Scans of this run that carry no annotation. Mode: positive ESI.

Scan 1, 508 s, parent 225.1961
83.0856:6 100.1121:38 143.1179:7 225.1963:100

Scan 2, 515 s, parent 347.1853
121.1013:11 157.1013:9 159.1170:37 201.1274:14 205.1215:19 227.1430:9 229.1224:19 247.1328:27 283.1686:16 287.1636:13 301.1787:17 311.1639:10 329.1743:25 347.1846:100

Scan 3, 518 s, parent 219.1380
121.0648:6 135.0442:3 149.0597:5 149.0963:5 163.0754:18 164.0833:27 177.0911:100 191.1067:7 219.1381:59

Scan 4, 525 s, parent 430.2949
81.0700:10 91.0543:12 93.0701:14 95.0493:20 96.0808:100 107.0856:13 109.0652:15 112.0758:94 119.0858:13 121.0648:14 124.0757:13 147.1168:10 412.2858:11 430.2965:85

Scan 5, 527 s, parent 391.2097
149.0234:100 167.0338:10 373.2006:3 391.2094:71

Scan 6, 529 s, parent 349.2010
193.0860:49 203.1068:42 211.1485:40 219.1014:70 221.1171:44 247.0965:33 257.1535:96 265.1060:31 275.1640:52 285.1843:61 303.1952:37 313.1790:44 331.1897:71 349.2014:100

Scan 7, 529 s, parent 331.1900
107.0858:16 163.1122:16 183.1170:14 187.1120:14 197.1325:16 253.1586:14 257.1537:27 267.1742:17 271.1309:17 271.1695:18 285.1840:28 295.1695:19 313.1788:54 331.1895:100

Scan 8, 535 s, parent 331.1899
109.1012:31 111.1171:29 157.1010:8 159.0807:31 171.1166:8 185.0967:15 203.0701:15 225.1634:11 267.1738:13 269.1898:20 285.1828:15 295.1689:9 313.1788:29 331.1884:100

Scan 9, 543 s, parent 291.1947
133.1013:10 149.0958:6 171.1169:9 175.1117:15 189.1275:7 203.1429:9 211.1484:8 213.1637:14 215.1433:6 229.1589:16 231.1743:29 255.1741:15 273.1846:100 291.1945:39

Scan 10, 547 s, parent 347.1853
159.1172:24 171.1171:20 183.1168:38 185.0956:15 187.1122:14 213.1278:17 231.1025:14 237.1633:16 239.1806:16 255.1741:49 283.1692:45 301.1788:47 329.1744:20 347.1852:100

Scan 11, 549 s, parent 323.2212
91.0543:42 93.0699:37 105.0699:36 119.0856:42 121.1012:69 131.0856:34 133.1012:100 135.1169:43 145.1014:34 147.1169:76 171.1170:32 213.1639:96 231.1745:90 323.2219:54

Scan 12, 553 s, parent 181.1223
79.0544:100 85.0650:63 91.0543:45 93.0700:96 99.0441:94 107.0856:42 111.0805:41 121.1012:74 125.0598:36 131.0856:40 139.0753:35 140.0682:50 153.1275:36 181.1223:86

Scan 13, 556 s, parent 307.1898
95.0856:6 119.0857:6 121.1013:6 123.1169:10 133.1013:6 135.0806:7 203.1434:6 231.1382:12 243.1743:9 249.1486:9 261.1845:12 271.1697:13 289.1793:25 307.1898:100

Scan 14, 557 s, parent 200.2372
85.1012:2 88.9684:2 90.9476:1 107.9505:1 114.9715:4 125.9610:2 128.9507:17 135.9454:5 146.9614:14 153.9558:5 158.9615:5 169.9768:1 176.9718:3 200.2373:100

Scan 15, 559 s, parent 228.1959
81.0700:38 83.0857:41 95.0856:100 97.1012:33 109.1013:71 119.0856:16 133.1013:22 147.1172:13 151.1485:13 163.9404:18 175.1483:80 193.1588:28 211.1692:14 228.1981:15

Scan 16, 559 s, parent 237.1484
83.0857:7 85.0285:9 95.0856:5 109.1013:3 113.0234:100 121.1013:18 125.1325:15 131.0331:4 137.0598:5 173.1327:11 191.1431:3 201.1276:4 219.1380:15 237.1484:22

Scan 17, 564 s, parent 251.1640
95.0855:18 105.0699:11 109.1013:51 119.0857:10 123.1169:16 133.1014:10 151.0755:16 165.0913:10 177.0912:15 187.1483:10 189.1643:12 209.2097:16 215.1432:11 233.1538:100

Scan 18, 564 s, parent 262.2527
81.0701:14 93.0699:12 95.0855:15 105.0700:15 107.0856:18 109.1012:6 119.0856:10 121.1012:12 124.1122:10 135.1168:5 138.1277:5 149.1327:8 245.2263:8 262.2528:100

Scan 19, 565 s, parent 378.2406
80.0496:12 81.0702:5 91.0544:8 93.0699:5 94.0652:42 95.0856:4 105.0701:5 119.0855:9 133.1016:6 262.2529:100

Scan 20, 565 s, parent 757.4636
285.2429:16 286.2446:11 399.0236:3 495.4890:3 496.4464:4 661.4109:5 679.4333:14 697.4430:23 739.4559:4 757.4659:100

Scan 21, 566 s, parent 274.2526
81.0701:48 93.0701:22 95.0856:39 105.0699:37 107.0852:23 109.1013:25 119.0857:38 133.1014:17 138.1279:28 145.1015:22 147.1172:19 164.1436:56 256.2645:21 274.2521:100

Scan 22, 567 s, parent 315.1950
81.0702:7 95.0854:11 107.0855:6 119.0859:6 133.1011:5 145.1011:5 159.1169:5 171.1172:7 251.1786:6 269.1548:11 269.1905:12 297.1513:5 297.1844:25 315.1948:100

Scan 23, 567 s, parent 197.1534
81.0701:7 95.0856:69 99.0805:14 123.0805:88 141.0911:100 151.1484:3 197.1537:13

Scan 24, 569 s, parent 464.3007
106.0499:48 107.0857:60 109.1013:78 121.1014:52 135.1170:100 151.1119:65 159.1173:52 171.1175:47 173.1328:40 185.1324:46 241.1954:49 346.2388:39 428.2805:89 446.2915:67

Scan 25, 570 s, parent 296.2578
79.0545:8 80.0498:13 81.0700:24 82.0653:9 86.0602:14 93.0700:12 95.0854:16 107.0857:18 109.1013:14 112.0756:9 121.1013:22 135.1169:6 260.2376:9 278.2477:100

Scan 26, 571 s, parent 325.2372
79.0545:31 81.0701:56 93.0699:69 95.0856:47 107.0856:48 109.1012:31 121.1013:62 131.0856:32 135.1169:92 149.1327:56 159.1166:31 173.1327:31 215.1798:100 233.1902:80

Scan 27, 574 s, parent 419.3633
81.0702:5 91.0546:4 105.0700:78 109.1013:9 117.0699:27 131.0857:40 143.0856:10 145.1013:17 157.1018:8 159.1173:10 173.1329:5 355.3002:11 384.3265:100 401.3530:24

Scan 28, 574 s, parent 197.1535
81.0701:19 83.0857:22 95.0856:84 99.0805:14 109.1013:8 113.9638:7 123.0805:82 137.1326:61 141.0911:100 151.1485:8 155.1432:62 169.1588:5 179.1074:5 197.1537:25

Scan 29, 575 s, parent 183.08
90.9477:5 95.0492:5 105.0336:100 113.9638:61 131.9743:35 141.9588:9 154.9904:4 159.9694:12 183.0806:22

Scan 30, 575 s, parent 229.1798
81.0700:9 83.0856:6 95.0856:30 99.0806:6 109.1013:5 123.0805:33 127.1118:5 137.1327:39 141.0911:74 151.1484:6 155.1432:100 169.1589:20 197.1537:95 211.1263:5

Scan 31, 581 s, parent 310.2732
79.0543:16 81.0701:100 86.0602:47 93.0700:18 95.0856:58 105.0701:14 107.0857:19 109.1014:24 121.1012:16 123.1170:16 135.1169:14 145.1016:17 274.2510:14 292.2632:59

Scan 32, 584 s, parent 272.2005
158.0967:1 172.1119:2 174.1277:24 197.1327:1 198.1269:1 199.1355:16 200.1431:1 214.1590:33 215.1670:8 272.2007:100

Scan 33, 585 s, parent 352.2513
81.0702:18 83.0857:5 95.0854:18 97.1012:5 105.9959:14 109.1013:14 123.1168:5 124.0063:70 161.1320:3 252.2699:12 311.1604:11 317.2114:9 334.2409:100 352.2531:33

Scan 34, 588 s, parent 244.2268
81.0701:9 83.0858:8 85.1013:14 95.0856:32 97.1011:7 109.1011:22 123.1166:6 168.0931:6 196.9270:6 207.8009:5 226.2170:21 226.2537:13 227.2007:100 244.2270:80

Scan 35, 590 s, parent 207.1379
81.0700:4 85.0285:100 115.9641:11 123.1168:61 133.9747:6 207.1381:8

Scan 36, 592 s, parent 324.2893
81.0701:18 86.0602:19 95.0855:100 107.0856:21 109.1013:25 119.0863:8 121.1014:8 131.0859:14 145.1013:24 159.1179:8 173.1329:8 193.1955:15 262.0683:14 306.2781:19

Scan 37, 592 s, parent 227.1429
81.0700:21 90.9766:16 91.0541:7 93.0699:15 95.0855:18 119.0856:20 121.0648:77 135.0807:10 147.0804:42 159.0805:18 171.0806:30 185.0962:18 199.1118:14 227.1433:100

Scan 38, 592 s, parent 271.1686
83.0492:27 157.1013:11 161.0961:21 169.1014:11 171.1169:27 173.0963:44 183.1167:14 185.1324:33 187.1117:18 211.1485:12 213.1272:12 225.1638:8 253.1583:14 271.1688:100

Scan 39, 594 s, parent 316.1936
102.0914:4 113.0419:5 127.0575:9 135.1167:8 149.0599:7 150.0632:9 157.1048:6 169.1046:93 181.1223:5 186.1310:26 215.1103:100 232.1367:50 270.1887:11 316.1926:4

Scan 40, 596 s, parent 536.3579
86.0965:4 104.1070:100 132.1020:19 536.3586:78

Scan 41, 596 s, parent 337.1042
95.0856:2 107.0856:4 109.1010:3 119.0853:2 121.1015:3 123.0801:2 133.1012:2 149.1327:2 156.1017:2 187.1491:3 203.1069:2 301.2170:3 319.2290:2 337.1047:100

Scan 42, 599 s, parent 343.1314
81.0701:5 93.0698:4 95.0856:5 109.1012:4 119.0859:4 133.1010:5 157.1014:4 159.1176:5 211.1491:4 251.1417:4 297.1857:5 325.1810:6 325.2171:4 343.1321:100

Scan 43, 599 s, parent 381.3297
81.0699:1 109.1014:1 113.0166:1 129.0479:13 131.0266:3 133.1010:1 145.0429:19 147.0222:1 173.1324:1 261.1862:1 347.2874:2 363.3194:7 365.3000:4 381.3299:100

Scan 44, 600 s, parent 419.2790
97.1012:4 123.0806:2 125.0963:3 137.0961:4 153.1272:3 180.1148:3 181.1224:30 209.1174:46 211.1694:2 221.1546:3 265.1441:2 321.1693:7 401.2292:2 419.2800:100

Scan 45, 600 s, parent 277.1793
147.0441:80 165.0547:100 203.1066:20 221.1174:46 259.1692:5

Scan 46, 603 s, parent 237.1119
83.0494:8 111.0440:29 111.0805:10 125.0596:11 135.0439:9 153.0547:41 163.0394:10 181.0496:67 181.1220:10 191.1067:23 195.1012:17 209.1173:100 219.1013:14 237.1117:63

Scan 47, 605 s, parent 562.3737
86.0964:4 104.1069:100 132.1018:23 178.1073:6 562.3740:73

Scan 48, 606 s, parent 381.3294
95.0159:1 113.0164:2 129.0479:13 131.0273:2 145.0428:17 147.0216:1 201.1277:1 347.2882:3 363.3189:8 365.2988:4 381.3297:100

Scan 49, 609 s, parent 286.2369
128.1070:46 156.1021:100 174.1125:15 286.2386:5

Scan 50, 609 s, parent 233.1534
87.0441:2 107.0493:11 119.0854:2 131.0856:2 145.1013:4 149.0960:8 159.1164:2 173.1324:2 177.0910:29 187.1121:2 187.1480:5 215.1438:5 215.1796:2 233.1537:100

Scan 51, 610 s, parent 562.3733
86.0965:4 104.1069:100 132.1019:20 562.3741:76

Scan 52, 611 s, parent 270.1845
83.0856:3 102.9278:2 107.0857:3 121.1017:3 125.0597:4 134.0964:3 135.0809:3 135.1168:15 159.1171:5 177.1274:9 214.1232:16 229.2718:2 252.0860:2 270.1850:100

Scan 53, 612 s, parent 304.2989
91.0542:43 212.2374:27 304.2993:100

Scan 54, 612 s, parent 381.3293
113.0165:1 129.0479:14 131.0273:2 145.0429:18 147.0222:2 347.2879:2 363.3199:8 365.2969:4 381.3299:100

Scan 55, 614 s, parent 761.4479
325.2357:15 535.4338:100 551.2520:8 761.4470:10

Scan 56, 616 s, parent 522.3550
86.0965:11 124.9999:6 184.0734:100

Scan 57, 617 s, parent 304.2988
80.0497:3 91.0543:34 212.2373:20 304.2994:100

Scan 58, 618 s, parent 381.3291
95.0159:1 95.0854:1 113.0167:1 129.0479:14 131.0274:3 145.0429:18 147.0224:1 345.2748:1 347.2885:3 363.3194:7 365.2987:3 381.3298:100

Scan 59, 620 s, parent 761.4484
184.0731:4 285.2419:5 325.2352:17 535.4336:100 551.2511:12 761.4438:10

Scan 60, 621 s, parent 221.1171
137.0597:10 161.0961:100 165.0546:72 175.1117:24 179.1066:55 193.1222:3 203.1065:23 221.1173:69

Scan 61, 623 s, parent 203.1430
119.0855:3 143.0854:1 157.1012:6 159.1169:1 161.0960:1 161.1324:3 170.1089:12 185.1324:30 203.1430:100

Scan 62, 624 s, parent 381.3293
95.0160:1 95.0854:1 113.0166:1 129.0478:12 131.0273:3 145.0427:18 147.0220:1 347.2877:3 363.3189:7 365.2978:4 381.3297:100

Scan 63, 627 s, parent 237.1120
111.0440:28 111.0803:11 124.0518:9 125.0597:15 135.0441:8 153.0547:42 163.0391:12 181.0495:66 181.1228:10 191.1066:23 195.1012:16 209.1173:100 219.1014:13 237.1120:66

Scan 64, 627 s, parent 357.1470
293.0467:2 296.2942:61 357.1473:100

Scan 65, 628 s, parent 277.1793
147.0438:9 161.0963:31 165.0546:17 175.1123:10 179.1069:21 203.1065:22 221.1170:23 235.1693:94 236.1725:3 277.1797:100

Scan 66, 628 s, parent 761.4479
325.2347:17 535.4333:100 551.2495:10 761.4491:11

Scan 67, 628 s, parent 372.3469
81.0699:50 83.0856:93 95.0855:67 97.1011:100 109.1012:45 111.1168:48 121.1007:32 125.1328:21 135.1169:23 147.1171:24 283.2624:24 319.2996:56 354.3373:35 355.3209:23

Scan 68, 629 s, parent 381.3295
95.0160:1 113.0166:2 129.0479:13 131.0273:2 145.0428:18 147.0220:2 321.2037:1 347.2881:2 363.3192:8 365.2980:4 381.3297:100

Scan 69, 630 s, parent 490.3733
86.0965:4 104.1069:100 132.1019:18 490.3740:93

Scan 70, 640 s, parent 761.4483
184.0730:4 285.2429:3 325.2352:16 535.4334:100 551.2502:11 761.4490:11

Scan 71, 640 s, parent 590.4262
85.1014:22 87.0442:17 89.0598:100 121.0648:29 133.0860:81 147.0808:15 165.0911:21 177.1124:22 209.1177:7 247.2055:30 291.2316:47 447.2607:9 447.3472:12 573.4005:25

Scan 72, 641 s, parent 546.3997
85.1013:21 89.0598:100 121.0648:33 133.0860:79 147.0806:11 149.0963:10 165.0910:24 177.1124:18 209.1174:13 247.2057:29 291.2314:43 335.2579:9 403.2336:19 529.3737:22

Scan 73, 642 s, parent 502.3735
85.1013:23 87.0440:7 89.0598:100 121.0648:55 133.0860:75 147.0806:14 165.0912:47 177.1124:20 209.1173:15 247.2055:24 291.2315:43 359.2068:53 447.3470:9 485.3476:33

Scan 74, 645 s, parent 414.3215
85.1011:18 89.0598:41 93.0699:5 95.0858:5 121.0649:70 133.0859:24 149.0964:4 165.0914:43 177.1119:5 209.1176:14 271.1538:100 369.1243:5 396.4216:4 397.2974:8

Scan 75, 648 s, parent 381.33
89.0598:1 95.0159:1 95.0854:1 113.0165:2 129.0479:14 131.0272:2 145.0429:20 147.0222:1 195.1218:1 347.2887:3 363.3191:8 365.2990:5 381.3303:100

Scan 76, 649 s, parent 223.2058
81.0701:12 85.1013:12 95.0856:22 107.0856:9 109.1013:27 111.0805:8 113.0961:13 121.1012:18 129.1274:7 135.1169:6 165.1639:7 167.1432:17 205.1952:10 223.2059:100

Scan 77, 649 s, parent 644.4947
85.1014:15 87.0442:6 89.0598:100 97.1013:5 117.0911:9 133.0861:60 172.0470:3 177.1129:18 257.2496:3 301.2745:4 447.3466:9 548.6803:4 627.4656:6

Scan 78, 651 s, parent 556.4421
85.1013:16 87.0441:5 89.0598:100 97.1012:4 111.1170:3 117.0910:5 133.0861:54 177.1122:17 257.2475:8 301.2735:4 371.2281:4 447.3484:7 539.4148:10

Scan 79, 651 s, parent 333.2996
85.1013:90 87.0443:3 89.0598:100 104.9681:8 107.0704:7 119.0856:3 122.9784:3 133.0862:27 151.0967:70

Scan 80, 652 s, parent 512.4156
85.1013:16 87.0442:4 89.0598:100 97.1013:5 111.1169:4 117.0909:6 133.0861:56 177.1124:18 257.2477:6 301.2737:4 327.2013:9 447.3478:7 495.3898:13

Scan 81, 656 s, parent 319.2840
85.1015:25 89.0598:100 113.0597:12 114.0631:7 121.1015:6 133.0863:13 151.0967:31 190.8578:6 272.8545:10 284.0488:5 298.2116:5

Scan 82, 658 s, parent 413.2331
129.9696:3 188.9830:14 242.0946:30 301.1076:48 413.2337:100

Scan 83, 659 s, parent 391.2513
88.9692:5 130.9798:12 148.9904:100 149.0232:21 167.0010:86

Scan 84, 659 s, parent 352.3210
81.0701:69 83.0857:23 93.0698:10 95.0855:77 97.1013:15 107.0856:9 109.1012:50 121.1013:16 123.1168:24 135.1170:10 137.1324:12 317.2841:16 335.2943:100 352.3215:20

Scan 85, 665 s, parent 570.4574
85.1014:18 89.0598:100 117.0911:4 133.0859:61 177.1123:23 271.2632:11 283.1749:4 338.1512:3 371.2262:3 393.8019:3 447.3455:10 553.4312:11

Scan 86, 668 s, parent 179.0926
95.0604:24 96.0555:4 120.0556:6 137.0822:100 138.0663:3 161.0600:4 179.0930:18

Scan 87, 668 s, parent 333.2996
85.1014:32 89.0598:100 107.0705:4 133.0860:21 151.0967:29

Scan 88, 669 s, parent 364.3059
85.1013:25 89.0598:100 107.0705:4 133.0860:33 151.0966:77 161.0812:4 179.0910:12 319.2840:33 347.2805:4

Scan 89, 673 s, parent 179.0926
95.0604:23 96.0554:4 110.0713:4 120.0555:6 137.0822:100 179.0929:16

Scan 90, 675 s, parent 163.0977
81.0449:43 82.0527:40 95.0604:11 97.0761:6 98.0713:8 120.0557:3 121.0760:4 122.0714:100 123.0791:37 136.0870:33 140.0818:29 163.0980:86

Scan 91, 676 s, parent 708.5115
327.0768:9 383.1412:23 439.2042:44 495.2666:100 497.2755:5 551.3289:50 607.3922:54 609.3951:4 663.4540:40

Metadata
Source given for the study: environmental samples
MS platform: Q Exactive
Latitude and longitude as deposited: 34.85 N, 121.42 W
Method: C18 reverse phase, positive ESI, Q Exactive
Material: seawater dissolved organic matter
Extract: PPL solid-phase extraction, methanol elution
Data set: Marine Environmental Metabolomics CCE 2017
